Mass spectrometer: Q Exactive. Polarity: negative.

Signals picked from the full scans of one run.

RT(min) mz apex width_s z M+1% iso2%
5.82 191.090 8.1e4 22 - - -
5.82 397.064 7.8e4 18 - - -
5.82 292.032 6.3e4 16 - - -
5.82 237.026 5.5e4 10 - - -
5.82 565.124 4.7e4 19 - - -
5.84 373.023 3.1e5 34 1 22 -
5.84 293.052 1.3e5 67 - - -
5.84 418.045 1.2e5 19 1 23 -
5.84 381.032 4.3e5 30 - - -
5.84 364.042 3.6e5 69 - - -
5.84 321.064 3.4e5 30 1 16 -
5.84 431.069 2.6e5 19 1 22 -
5.84 382.064 2.2e5 23 - - -
5.84 158.994 2.1e5 34 - - -
5.84 348.063 2.0e5 23 - - -
5.84 100.004 1.9e5 33 - - -
5.84 191.011 1.8e5 9 - - -
5.84 319.032 1.7e5 40 - - -
5.84 389.053 1.4e5 28 - - -
5.84 173.002 9.8e4 9 - - -
5.84 160.062 9.7e4 73 - - -
5.84 209.067 9.6e4 34 - - -
5.84 163.018 9.6e4 24 - - -
5.84 223.035 9.6e4 9 - - -
5.84 396.051 7.6e4 18 - - -
5.84 394.069 6.9e4 19 - - -
5.84 341.014 6.7e4 16 - - -
5.84 160.026 6.0e4 6 - - -
5.84 210.983 5.5e4 10 - - -
5.84 555.068 5.3e4 15 - - -
5.84 346.043 5.3e4 15 - - -
5.84 234.987 4.7e4 7 - - -
5.84 402.109 4.6e4 44 - - -
5.84 352.025 4.1e4 13 - - -
5.87 216.016 3.3e5 39 - - -
5.87 141.020 2.7e5 19 - - -
5.87 118.015 2.1e5 31 - - -
5.87 219.015 2.0e5 36 - - -
5.87 385.053 1.4e5 26 1 27 -
5.87 399.043 1.1e5 15 - - -
5.87 412.075 1.1e5 33 - - -
5.87 295.032 1.0e5 18 - - -
5.87 190.950 9.5e4 15 - - -
5.87 308.987 8.0e4 23 - - -
5.87 291.036 7.8e4 21 - - -
5.87 435.960 5.0e4 12 - - -
5.87 416.066 4.9e4 17 - - -
5.87 429.053 4.6e4 27 - - -
5.87 233.042 4.6e4 6 - - -
5.87 420.073 4.1e4 16 - - -
5.87 250.145 4.0e4 6 - - -
5.87 352.090 3.9e4 18 - - -
5.89 395.048 4.8e5 27 - - -
5.89 191.031 1.6e5 7 - - -
5.89 149.035 8.2e4 28 - - -
5.89 130.999 8.0e4 31 - - -
5.89 382.036 5.5e4 25 - - -
5.89 247.047 5.3e4 6 - - -
5.89 173.070 5.2e4 9 - - -
5.89 233.043 4.7e4 7 - - -
5.91 281.016 2.1e5 26 - - -
5.91 281.028 5.5e4 28 - - -
5.92 162.041 9.1e4 27 - - -
5.92 487.021 8.0e4 27 - - -
5.92 136.102 6.9e4 7 - - -
5.92 410.060 6.9e4 13 - - -
5.92 192.040 6.9e4 25 - - -
5.92 386.035 5.5e4 4 - - -
5.92 174.017 4.8e4 12 - - -
5.94 391.054 7.4e4 16 - - -
5.94 222.034 4.0e5 29 - - -
5.94 112.012 3.2e5 33 - - -
5.94 124.988 3.1e5 27 - - -
5.94 218.031 2.3e5 30 - - -
5.94 256.047 2.2e5 65 - - -
5.94 557.066 1.4e5 12 1 22 -
5.94 381.080 1.4e5 20 - - -
5.94 214.120 1.2e5 21 - - -
5.94 583.062 1.0e5 13 - - -
5.94 250.057 1.0e5 10 - - -
5.94 469.011 9.9e4 16 - - -
5.94 194.992 9.2e4 7 - - -
5.94 273.026 8.1e4 16 - - -
5.94 305.052 7.1e4 37 - - -
5.94 512.090 6.9e4 15 - - -
5.94 226.013 6.3e4 20 - - -
5.94 400.074 6.2e4 15 - - -
5.94 398.059 6.1e4 4 - - -
5.94 367.070 5.6e4 14 - - -
5.94 238.073 5.6e4 11 - - -
5.94 84.017 5.4e4 18 - - -
5.94 406.033 4.6e4 6 - - -
5.94 231.052 4.2e4 4 - - -
5.94 370.012 4.0e4 4 - - -
5.94 417.061 3.9e4 15 - - -
5.94 497.079 3.7e4 4 - - -
5.96 408.048 3.3e5 30 - - -
5.96 407.065 2.0e5 6 - - -
5.97 203.083 3.8e5 22 1 13 -
5.97 321.048 3.3e5 29 1 21 -
